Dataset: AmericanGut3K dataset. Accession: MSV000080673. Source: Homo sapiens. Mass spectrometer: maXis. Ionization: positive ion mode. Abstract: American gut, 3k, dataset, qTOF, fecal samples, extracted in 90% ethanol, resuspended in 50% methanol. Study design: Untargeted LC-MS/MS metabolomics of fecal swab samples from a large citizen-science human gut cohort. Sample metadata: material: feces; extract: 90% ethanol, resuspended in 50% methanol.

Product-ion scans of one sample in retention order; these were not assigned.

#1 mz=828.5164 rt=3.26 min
87.0454[4]
89.0584[17]
90.0609[2]
117.0902[4]
131.0722[3]
133.0864[26]
134.0895[3]
171.0656[1]
175.0947[5]
177.1118[9]
219.1116[1]
233.0892[1]
261.1640[1]
309.1865[2]
471.1864[1]
707.1832[1]
811.4924[18]
812.4976[5]
813.4980[2]
825.4850[1]
826.4826[2]
828.5186[100]

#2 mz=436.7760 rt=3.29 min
80.0544[10]
89.0594[87]
90.0624[7]
102.0664[6]
131.0697[6]
133.0854[100]
134.0901[5]
144.0762[6]
146.0930[6]
155.1004[25]
166.0900[19]
177.1116[55]
188.1032[17]
199.1253[25]
210.1151[6]
221.1370[26]
232.1302[7]
243.1521[12]
265.1623[6]
428.2630[10]
428.7640[6]
435.2249[13]

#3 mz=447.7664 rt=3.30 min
89.0593[100]
102.0685[8]
133.0849[95]
134.0922[6]
144.0773[15]
155.0990[8]
166.0901[25]
177.1116[35]
188.1035[33]
210.1153[18]
221.1365[21]
232.1294[20]
243.1530[12]
254.1418[17]
265.1639[11]
276.1655[8]
428.2648[18]
428.7613[10]
436.7691[13]
437.2787[8]
439.2563[54]
439.7548[20]

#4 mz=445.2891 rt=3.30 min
89.0596[100]
133.0852[74]
144.0749[15]
155.0987[7]
166.0895[25]
177.1115[44]
188.1025[16]
199.1257[19]
210.1180[21]
221.1384[37]
232.1262[9]
243.1520[19]
254.1416[12]
428.2650[38]
428.7668[13]
429.2619[7]
436.7785[21]
437.2798[11]
439.2518[42]
439.7587[9]
443.2369[24]
443.7432[13]

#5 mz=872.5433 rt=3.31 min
87.0452[9]
89.0407[4]
89.0604[16]
131.0752[5]
133.0840[38]
134.0901[5]
177.1147[20]
178.1161[4]
221.1322[6]
277.2275[5]
309.1981[5]
381.1588[4]
383.2151[4]
387.4694[6]
399.2491[4]
555.4201[5]
699.8992[4]
855.5075[8]
856.5220[7]
857.5269[5]
870.2698[5]
872.5464[100]

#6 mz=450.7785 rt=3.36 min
80.0533[8]
87.0426[4]
89.0593[77]
102.0682[7]
124.0796[6]
133.0852[100]
134.0887[5]
146.0937[5]
155.0989[55]
164.0992[10]
165.0719[4]
166.0874[4]
177.1113[59]
179.1277[6]
197.1546[4]
221.1165[5]
221.1402[16]
265.1588[5]
267.1791[4]
315.2060[4]
449.0912[4]
449.2745[7]

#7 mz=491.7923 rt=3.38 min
89.0592[93]
133.0855[100]
144.0766[29]
166.0914[52]
177.1119[55]
188.1008[18]
210.1170[31]
221.1397[22]
222.1374[10]
232.1293[16]
243.1509[20]
254.1389[16]
265.1626[11]
276.1577[17]
298.1722[16]
472.2877[27]
472.7952[9]
480.8021[25]
481.3038[18]
483.2804[92]
483.7809[44]
484.2806[9]

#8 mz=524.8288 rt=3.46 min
87.0424[9]
89.0592[94]
102.0683[10]
133.0852[100]
134.0903[7]
155.0981[9]
166.0900[14]
177.1115[45]
188.1033[32]
199.1248[29]
210.1147[20]
221.1375[32]
232.1330[6]
243.1507[23]
254.1378[7]
265.1609[8]
321.1808[25]
397.2340[6]
516.3242[6]
516.8134[8]
523.2733[28]
524.8307[7]

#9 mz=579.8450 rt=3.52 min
89.0584[71]
133.0848[84]
144.0758[22]
166.0865[15]
177.1130[47]
188.1040[11]
193.0506[19]
210.1170[17]
221.1376[21]
232.1304[24]
237.0753[30]
254.1423[20]
276.1566[19]
298.1722[10]
560.3482[15]
568.8546[41]
569.3550[26]
571.3337[56]
571.8308[30]
577.3668[26]
577.8725[18]
579.8472[100]

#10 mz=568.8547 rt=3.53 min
87.0451[12]
89.0585[74]
124.0800[7]
131.0676[5]
133.0849[100]
144.0771[10]
166.0915[9]
177.1115[47]
188.1053[17]
199.1271[13]
210.1135[7]
219.1203[6]
221.1375[33]
232.1273[16]
243.1542[8]
265.1627[10]
276.1557[7]
317.7080[5]
560.3544[8]
560.8502[11]
567.2995[30]
568.8570[26]

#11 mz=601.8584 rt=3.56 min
89.0594[53]
133.0852[51]
144.0781[13]
166.0907[16]
177.1119[33]
188.1029[15]
210.1169[15]
221.1372[10]
232.1290[12]
254.1401[9]
265.1652[10]
276.1552[17]
582.3472[10]
590.8720[49]
591.3718[33]
591.8790[10]
593.3469[71]
593.8430[24]
594.3524[19]
599.3807[41]
599.8793[34]
601.8588[100]

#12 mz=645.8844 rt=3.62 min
89.0591[39]
133.0854[39]
155.0992[5]
166.0899[6]
177.1112[19]
188.1035[5]
221.1388[10]
232.1299[6]
243.1526[6]
254.1419[4]
276.1535[7]
298.1711[5]
320.1825[6]
634.8923[37]
635.3948[21]
635.8955[7]
637.3718[28]
637.8745[29]
638.3790[5]
643.4088[52]
643.9105[29]
645.8871[100]

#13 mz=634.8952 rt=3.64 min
87.0425[31]
89.0592[88]
124.0802[14]
129.0519[7]
133.0846[100]
177.1120[68]
179.1253[11]
199.1278[10]
221.1377[31]
265.1643[22]
309.1883[7]
371.2232[8]
383.7353[9]
392.1926[7]
405.7400[7]
587.0297[8]
597.3500[8]
626.8762[8]
631.3690[12]
633.2548[7]
633.3370[29]
634.8971[32]

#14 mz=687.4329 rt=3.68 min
89.0593[74]
113.0578[13]
133.0851[100]
134.0868[11]
144.0763[32]
155.1028[20]
175.0938[13]
177.1108[43]
221.1402[11]
283.1751[10]
287.1570[11]
555.2885[11]
678.9191[43]
679.0305[11]
679.4251[26]
681.3948[20]
681.8940[18]
684.3856[17]
685.2412[11]
685.3605[13]
685.8832[12]
687.4343[85]

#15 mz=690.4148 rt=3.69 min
89.0595[72]
102.0690[11]
133.0865[100]
177.1104[70]
192.1019[15]
221.1395[24]
265.1673[13]
303.1432[12]
349.1786[15]
435.2250[10]
463.1615[11]
473.2556[11]
655.2986[14]
678.9199[52]
679.4229[18]
681.3969[30]
682.4029[10]
687.4318[67]
687.9424[33]
688.4205[15]
688.4598[26]
690.4124[74]

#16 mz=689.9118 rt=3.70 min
80.0554[27]
89.0604[69]
90.0633[15]
131.0658[11]
133.0860[100]
144.0762[12]
155.0973[25]
166.0834[12]
175.0931[14]
177.1107[67]
221.1369[37]
243.1519[12]
335.0231[10]
353.2386[12]
522.8347[11]
659.3854[11]
670.4080[11]
678.9229[14]
681.4032[14]
687.4327[51]
687.9372[61]
689.9159[56]

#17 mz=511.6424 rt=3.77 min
87.0439[4]
89.0596[28]
124.0780[5]
133.0863[39]
144.0771[7]
146.0928[10]
155.0990[18]
166.0901[6]
177.1126[19]
188.1038[5]
197.1187[5]
199.1266[9]
210.1191[11]
215.1272[100]
216.1250[6]
221.1364[12]
232.1272[5]
259.1549[11]
303.1799[13]
347.2050[6]
479.2844[26]
497.2944[21]

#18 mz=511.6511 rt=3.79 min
87.0451[9]
89.0588[48]
102.0680[17]
124.0772[10]
131.0717[9]
133.0847[31]
144.0760[8]
155.1014[15]
166.0899[13]
177.1142[21]
188.1035[13]
197.1190[11]
199.1241[13]
215.1269[100]
216.1302[13]
221.1356[18]
243.1534[13]
259.1519[15]
265.1668[7]
303.1757[17]
479.2870[37]
497.2961[25]

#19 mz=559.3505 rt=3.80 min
89.0594[5]
125.0958[2]
133.0852[6]
177.1120[2]
197.1179[6]
215.1272[100]
216.1305[14]
259.1528[15]
303.1790[13]
347.2034[3]
391.2298[3]
479.2823[2]
523.3120[20]
524.3157[7]
541.3206[23]
542.3234[4]
543.3318[2]
559.3498[13]

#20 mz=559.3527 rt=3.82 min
89.0594[8]
133.0855[7]
177.1120[3]
197.1159[6]
215.1270[100]
216.1311[12]
217.1338[2]
259.1536[17]
260.1561[5]
303.1786[13]
304.1830[4]
347.2097[7]
348.2107[4]
391.2307[3]
523.3121[22]
524.3121[6]
541.3233[21]
542.3271[8]
557.3093[4]
557.6387[3]
559.3518[20]

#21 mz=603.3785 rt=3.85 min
89.0581[5]
125.0952[5]
133.0861[9]
177.1117[4]
197.1171[6]
215.1276[100]
216.1303[11]
217.1327[2]
241.1451[5]
259.1546[17]
260.1572[3]
303.1790[11]
304.1850[2]
347.2066[7]
391.2347[3]
435.2671[2]
567.3403[15]
568.3359[5]
585.3501[17]
586.3449[5]
603.3771[21]

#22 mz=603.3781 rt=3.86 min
89.0593[7]
125.0955[3]
133.0851[8]
177.1090[3]
197.1156[4]
215.1275[100]
216.1312[16]
259.1518[14]
260.1559[2]
303.1810[11]
304.1864[2]
347.2062[5]
391.2333[4]
479.2847[2]
567.3374[16]
568.3406[4]
585.3465[18]
586.3499[7]
603.3774[24]

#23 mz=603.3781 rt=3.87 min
89.0595[11]
125.0954[3]
133.0853[9]
177.1115[5]
197.1164[6]
215.1272[100]
216.1288[13]
241.1478[2]
259.1519[14]
260.1563[4]
303.1788[14]
304.1837[3]
347.2064[7]
391.2357[3]
567.3399[17]
568.3412[7]
585.3445[17]
586.3442[6]
603.3791[19]

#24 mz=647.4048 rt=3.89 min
89.0595[7]
125.0953[3]
133.0844[14]
177.1133[3]
197.1160[6]
215.1274[100]
216.1307[12]
259.1530[15]
260.1601[2]
303.1797[11]
347.2050[5]
348.2157[2]
391.2319[3]
435.2516[3]
611.3605[6]
612.3711[5]
629.3712[15]
630.3822[6]
647.4038[28]

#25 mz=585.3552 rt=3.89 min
87.0417[16]
89.0578[46]
102.0701[14]
113.0574[10]
133.0857[34]
134.0893[8]
177.1114[36]
190.1264[8]
210.1176[11]
215.1270[100]
216.1282[17]
221.1362[26]
232.1153[9]
243.1514[15]
254.1426[9]
256.1720[8]
259.1524[17]
303.1782[16]
391.2381[10]
435.2458[8]
567.3275[14]
568.3459[9]

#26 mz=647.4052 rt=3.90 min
89.0585[10]
133.0844[11]
177.1126[3]
197.1137[2]
215.1271[100]
216.1309[10]
217.1346[3]
241.1418[6]
259.1536[14]
260.1602[3]
303.1786[15]
329.1965[2]
347.2072[8]
391.2325[4]
611.3661[13]
612.3652[4]
629.3752[15]
630.3773[5]
647.4030[25]

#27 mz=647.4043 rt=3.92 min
89.0599[11]
125.0980[3]
133.0842[13]
177.1106[5]
197.1166[3]
215.1277[100]
216.1317[7]
217.1302[3]
241.1435[5]
259.1515[13]
303.1785[9]
304.1867[2]
347.2062[5]
391.2312[3]
435.2600[3]
463.2575[2]
611.3630[9]
612.3711[4]
629.3698[15]
630.3741[4]
644.0048[2]
647.4042[19]

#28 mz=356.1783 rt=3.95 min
89.0631[13]
127.0770[19]
139.0503[19]
147.0517[18]
152.0575[10]
153.0889[15]
204.0421[12]
211.1261[10]
216.1322[11]
233.0717[19]
237.0709[11]
241.1055[10]
271.1258[35]
274.1046[10]
289.1792[10]
293.1411[12]
294.1469[10]
303.1087[19]
311.1660[12]
331.1291[13]
343.1650[16]
356.1793[100]

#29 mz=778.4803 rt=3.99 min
87.0462[3]
89.0607[8]
117.0920[2]
133.0846[18]
171.1025[2]
177.1128[4]
197.1180[4]
215.1277[100]
216.1259[5]
241.1413[5]
259.1557[12]
260.1585[3]
303.1793[15]
329.1959[3]
347.2051[5]
391.2278[3]
415.2577[3]
646.9565[3]
743.4473[3]
761.4529[6]
762.4533[4]
778.4816[93]

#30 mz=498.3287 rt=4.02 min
89.0603[11]
90.0663[3]
115.0740[6]
124.0778[4]
133.0850[5]
199.1317[100]
200.1352[11]
209.9353[3]
229.1404[3]
243.1580[7]
269.1353[4]
326.1468[3]
327.1575[3]
328.2992[3]
331.2085[5]
345.1399[11]
375.2460[4]
445.2776[3]
463.2949[23]
467.2081[4]
482.3161[4]
498.3295[17]

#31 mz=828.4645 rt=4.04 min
97.0270[3]
215.1238[5]
216.1329[5]
217.1353[4]
242.1468[3]
260.1586[3]
341.2419[3]
370.1223[3]
402.8180[3]
455.9927[3]
475.1706[3]
501.7933[3]
515.3212[3]
640.3621[4]
755.7195[3]
767.2966[3]
776.3586[3]
824.5111[17]
824.5658[3]
825.5273[10]
826.2019[3]
828.4656[100]

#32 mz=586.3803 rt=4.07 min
89.0607[8]
95.0486[6]
133.0835[11]
147.0738[4]
177.1070[5]
178.1124[6]
189.0430[4]
199.1322[100]
200.1325[12]
234.1470[7]
254.1438[6]
284.1199[4]
293.1974[6]
331.2044[5]
412.2294[5]
449.1873[4]
515.8594[5]
551.3491[8]
552.3496[8]
558.0331[5]
576.3227[4]
586.3820[76]

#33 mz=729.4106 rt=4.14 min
251.0927[4]
269.1066[15]
275.1219[2]
287.1158[26]
288.1181[3]
305.1267[30]
499.2571[100]
500.2608[23]
501.2641[6]
517.2672[2]

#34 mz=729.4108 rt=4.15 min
251.0924[3]
269.1063[14]
275.1232[2]
287.1174[31]
288.1199[4]
305.1279[31]
306.1290[5]
323.1379[3]
499.2571[100]
500.2623[24]
501.2655[5]
517.2722[3]

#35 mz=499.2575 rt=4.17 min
95.0520[4]
124.0838[3]
155.0779[4]
177.1156[5]
190.9835[5]
207.0165[4]
229.1382[4]
239.0947[5]
250.1051[6]
251.0927[5]
252.0815[3]
264.0532[4]
265.0752[5]
269.1045[20]
287.1163[31]
288.1216[7]
305.1278[69]
306.1292[11]
321.1720[4]
424.1186[3]
439.2206[3]
499.2588[100]

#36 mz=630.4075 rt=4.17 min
89.0580[9]
133.0869[21]
137.0916[5]
168.1073[3]
173.1148[5]
177.1129[16]
199.1322[100]
200.1374[22]
201.1446[9]
249.1860[4]
267.1877[4]
276.1544[7]
287.1889[4]
293.2032[3]
323.8471[4]
331.2062[11]
332.2203[6]
393.2037[3]
519.2263[3]
595.3745[21]
596.3755[4]
630.4061[82]

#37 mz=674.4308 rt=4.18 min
89.0593[14]
109.1019[3]
133.0840[12]
155.0974[7]
177.1114[6]
188.0966[4]
199.1328[93]
200.1344[15]
201.1478[3]
243.1516[5]
266.1719[4]
305.1269[4]
331.2135[4]
445.2520[4]
484.2395[3]
551.3542[4]
615.2004[4]
639.3985[16]
640.3930[3]
671.3599[3]
671.4352[4]
674.4351[100]

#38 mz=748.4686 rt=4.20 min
133.0849[35]
177.1121[11]
189.0097[8]
229.1437[66]
230.1448[11]
231.1069[8]
255.1575[8]
273.1621[26]
274.1803[12]
296.6894[10]
317.1888[19]
342.1916[8]
359.1700[8]
415.2633[9]
494.5537[9]
511.2908[9]
519.1232[8]
684.1224[12]
731.4089[11]
732.4318[13]
745.2694[8]
748.4720[100]

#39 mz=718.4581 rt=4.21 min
89.0593[11]
133.0847[17]
134.0878[3]
177.1129[11]
181.1620[3]
199.1333[96]
200.1348[9]
243.1538[6]
265.1622[4]
267.1846[3]
306.1999[4]
334.7650[3]
353.2177[5]
369.2768[3]
472.2676[3]
551.2962[3]
561.8073[4]
571.3664[3]
639.3978[3]
683.4124[11]
715.3415[4]
718.4608[100]

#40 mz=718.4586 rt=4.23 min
80.0543[4]
89.0624[14]
102.0715[10]
124.0798[7]
133.0848[27]
176.1019[5]
199.1315[100]
200.1378[13]
210.1171[4]
243.1593[7]
311.7441[5]
313.2114[5]
339.2532[5]
341.2080[8]
359.2173[17]
379.1343[4]
433.1938[5]
612.2502[5]
683.4256[12]
684.4146[4]
701.4177[6]
718.4601[82]

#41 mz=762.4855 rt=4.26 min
89.0590[16]
102.0661[8]
133.0837[19]
177.1078[10]
199.1321[72]
200.1390[11]
213.7942[7]
221.1380[5]
229.1428[6]
244.0975[6]
344.2199[5]
359.2447[6]
403.1817[9]
430.1031[5]
449.1655[6]
549.9993[7]
717.9183[5]
727.4554[10]
727.5067[5]
728.4516[9]
760.4368[7]
762.4834[100]

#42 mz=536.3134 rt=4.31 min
80.0539[34]
87.0422[19]
89.0576[38]
102.0685[18]
124.0788[26]
133.0865[51]
146.0928[14]
155.1008[23]
168.0997[9]
175.0940[10]
177.1099[38]
188.1082[19]
199.1201[11]
210.1176[17]
228.0838[8]
309.1854[12]
351.9567[8]
467.3022[11]
530.7505[9]
533.3622[10]
534.3268[8]
536.3119[100]

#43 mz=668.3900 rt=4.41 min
80.0563[7]
89.0582[29]
111.0711[6]
133.0881[45]
177.1086[28]
193.0512[6]
195.9711[6]
199.0940[10]
221.1374[14]
243.1499[6]
250.8054[6]
287.1640[7]
302.8372[7]
323.8605[8]
349.1826[8]
366.1709[6]
405.0456[8]
463.2417[8]
660.4088[8]
665.4256[6]
666.2006[8]
668.3893[100]

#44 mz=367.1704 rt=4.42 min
89.0552[10]
121.1038[11]
143.1050[9]
176.9395[10]
185.0366[12]
204.0686[8]
207.0312[8]
212.0452[10]
216.1828[12]
247.1337[12]
247.1664[15]
250.8799[10]
251.1034[12]
252.0583[11]
283.1328[9]
307.1578[19]
310.1669[10]
327.0016[8]
348.2179[9]
351.0071[8]
365.1576[12]
367.1744[100]

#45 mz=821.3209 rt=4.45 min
87.0453[22]
89.0603[13]
169.1094[13]
184.9618[14]
205.0946[11]
219.1072[13]
225.1526[13]
295.8761[11]
297.1381[13]
323.8643[11]
345.8793[15]
360.0850[11]
374.2132[12]
459.2332[13]
471.0265[12]
601.3332[14]
672.3831[12]
679.0403[11]
802.8340[11]
817.3801[32]
818.9226[15]
821.3200[100]

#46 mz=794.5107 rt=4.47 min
85.0644[10]
117.0939[10]
143.1058[45]
159.0119[16]
177.1133[15]
284.8755[11]
301.1716[11]
306.1402[10]
402.1844[10]
416.1403[12]
479.7068[15]
652.6888[13]
745.9167[10]
747.1138[10]
762.1353[10]
769.2722[11]
777.4962[11]
786.8109[10]
790.4132[10]
792.2695[10]
792.4980[23]
794.5093[100]

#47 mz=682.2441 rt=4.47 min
87.0378[12]
88.0458[11]
103.0380[17]
133.0876[59]
177.1146[20]
283.1809[11]
345.1085[10]
412.3181[10]
417.2019[10]
423.1476[13]
467.1274[14]
468.1265[26]
469.1150[11]
503.2343[11]
525.1219[12]
526.1387[100]
527.1384[51]
528.1394[32]
529.1417[14]
542.1384[14]
665.3900[11]
682.2403[96]

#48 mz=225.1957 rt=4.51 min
83.0849[7]
85.0655[6]
98.9754[6]
100.1084[25]
112.1047[7]
121.0628[11]
133.0610[10]
143.1144[8]
156.0083[10]
163.1485[6]
190.9499[9]
194.0748[10]
208.0237[10]
225.1922[100]

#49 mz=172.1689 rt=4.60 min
83.0873[9]
129.0683[5]
129.9753[10]
132.0034[9]
143.9653[9]
156.0922[6]
172.1707[100]

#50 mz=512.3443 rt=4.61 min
142.8675[5]
169.0600[5]
169.1207[100]
170.1269[18]
173.1334[16]
177.1155[7]
244.2002[8]
273.2361[5]
288.1458[5]
303.1481[5]
345.2159[6]
423.1938[10]
441.1970[18]
459.2084[43]
460.2033[14]
487.2013[18]
488.1941[12]
495.3132[18]
496.3153[12]
509.2219[7]
509.2915[6]
512.3464[23]

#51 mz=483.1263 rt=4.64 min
83.0561[4]
133.0840[6]
149.0266[3]
170.1217[4]
192.1070[4]
195.0577[4]
205.1663[5]
207.0608[4]
225.1884[4]
320.1644[6]
322.0897[4]
323.8400[4]
362.1786[4]
380.1711[4]
400.6743[5]
423.1860[4]
435.2068[6]
435.5306[4]
452.1666[3]
480.2906[4]
481.2115[12]
483.1278[100]

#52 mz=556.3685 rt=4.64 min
89.0566[9]
117.0915[8]
131.0720[15]
131.0868[9]
133.0845[34]
147.1216[8]
151.0752[6]
169.1213[100]
170.1232[26]
175.1321[10]
177.1111[14]
213.1466[8]
303.0382[6]
327.0196[9]
382.0767[7]
477.2532[9]
520.3354[9]
539.3494[25]
539.7928[8]
541.4046[11]
553.3367[7]
556.3632[66]

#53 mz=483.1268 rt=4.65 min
133.0781[3]
136.9178[3]
146.0921[3]
178.1086[3]
188.0239[3]
203.1434[3]
225.1824[4]
243.1531[2]
301.2617[3]
328.1992[3]
331.1819[3]
333.1834[3]
343.2050[3]
364.2177[3]
421.1789[4]
432.4726[3]
445.1484[3]
465.2664[4]
480.1920[3]
481.2127[9]
481.2643[3]
483.1274[100]

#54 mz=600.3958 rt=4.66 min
87.0426[8]
89.0633[7]
133.0847[13]
169.1230[100]
170.1311[12]
177.1100[9]
210.1149[9]
221.1361[8]
231.1112[7]
239.1606[11]
364.1721[7]
404.1772[7]
407.2274[9]
414.2254[9]
441.1912[7]
517.0378[8]
540.2473[8]
581.3511[11]
583.3703[32]
597.2868[14]
597.3278[8]
600.3929[74]

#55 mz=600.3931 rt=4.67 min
79.9026[7]
89.0582[10]
92.0037[6]
133.0831[12]
139.1063[8]
169.1218[100]
170.1239[18]
171.1406[8]
177.1128[9]
213.1441[10]
221.1419[6]
287.1541[6]
293.2083[7]
362.1913[8]
399.1618[6]
466.4600[8]
575.2989[6]
583.3586[19]
584.3705[9]
594.3768[7]
597.2496[11]
600.3948[55]

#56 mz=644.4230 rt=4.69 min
89.0583[41]
90.0645[11]
124.0818[13]
133.0874[18]
135.0992[10]
137.0089[14]
144.0826[11]
161.1043[16]
169.1233[100]
170.1275[20]
177.1151[25]
183.1132[13]
215.0965[13]
235.0586[10]
237.1376[11]
265.1397[10]
337.1240[11]
394.7493[11]
490.6630[11]
627.4009[83]
642.1516[13]
644.4152[83]

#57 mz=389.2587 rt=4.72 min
97.0641[11]
109.0639[9]
121.0642[6]
133.0991[4]
145.1010[5]
147.0796[5]
159.1158[4]
173.0954[5]
199.1482[5]
209.1329[4]
211.1474[4]
255.1733[4]
323.2363[36]
324.2412[10]
333.2224[6]
351.2311[21]
352.2344[7]
369.2421[100]
370.2449[30]
371.2465[6]
387.2526[68]
389.2579[4]

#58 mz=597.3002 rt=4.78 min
81.0343[6]
117.0533[6]
133.0883[15]
159.0013[6]
169.0825[8]
169.1241[10]
205.0965[7]
207.0960[19]
225.0893[8]
279.1654[6]
299.1831[25]
317.1328[7]
326.2159[10]
340.2173[7]
345.2280[8]
419.1263[8]
448.2452[7]
505.9630[7]
556.2809[6]
594.3442[8]
595.3500[25]
597.3039[100]

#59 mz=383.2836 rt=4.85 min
171.1373[100]
172.1397[11]
365.2533[12]
366.2573[2]

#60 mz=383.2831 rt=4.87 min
133.0865[2]
171.1374[100]
172.1413[14]
365.2512[12]
366.2516[2]

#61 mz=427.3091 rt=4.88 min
89.0603[2]
133.0853[3]
171.1372[100]
172.1404[11]
409.2795[14]
410.2814[4]

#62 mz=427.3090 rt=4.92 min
89.0598[2]
171.1378[100]
172.1409[12]
409.2788[17]
410.2824[5]
427.3061[3]

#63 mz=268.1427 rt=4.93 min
145.0159[7]
148.0554[2]
153.0728[4]
155.1685[2]
161.0647[12]
163.0305[6]
171.1374[20]
174.0761[5]
189.0435[5]
191.0777[2]
196.0860[6]
205.0625[3]
205.0924[16]
207.0506[8]
233.0671[11]
238.1403[2]
246.1339[2]
249.1831[2]
251.0825[9]
259.0834[2]
266.1905[2]
268.1417[100]
